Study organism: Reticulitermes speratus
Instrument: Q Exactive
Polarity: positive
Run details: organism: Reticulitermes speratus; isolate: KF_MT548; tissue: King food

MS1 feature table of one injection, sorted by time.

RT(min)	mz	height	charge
58.68	456.2202	2.9e4	-
58.68	253.2161	2.4e4	-
58.68	243.1955	2.4e4	-
58.68	453.7844	2.3e4	-
58.68	389.1118	2.3e4	-
58.68	630.7711	2.2e4	-
58.72	527.8592	3.4e4	-
58.72	634.9604	3.3e4	-
58.72	420.9890	3.0e4	-
58.72	328.2850	2.2e4	-
58.75	304.2768	5.9e4	-
58.75	526.8746	2.1e4	-
58.80	304.2149	7.7e4	-
58.80	430.2436	4.8e4	-
58.80	260.0344	3.0e4	-
58.80	295.9566	2.2e4	-
58.83	569.9062	1.1e5	-
58.83	295.1522	4.2e4	-
58.83	342.8611	2.4e4	-
58.83	380.0165	2.3e4	-
58.83	466.8507	2.2e4	-
58.86	427.8146	3.9e4	-
58.86	550.8754	3.6e4	-
58.86	270.0681	3.2e4	-
58.86	451.8146	3.1e4	-
58.91	304.2870	2.4e4	-
58.93	290.8473	4.9e4	-
58.93	313.2732	2.3e4	-
58.93	290.2313	2.3e4	-
58.97	350.3266	2.6e4	-
58.97	287.2739	2.2e4	-
58.99	255.2317	4.1e4	-
59.02	304.2249	6.4e4	-
59.02	291.8631	2.8e4	-
59.02	369.1252	2.5e4	-
59.02	276.8712	2.1e4	-
59.04	431.2387	3.6e4	-
59.04	264.1443	2.5e4	-
59.07	526.4321	5.2e4	-
59.07	702.5364	2.4e4	-
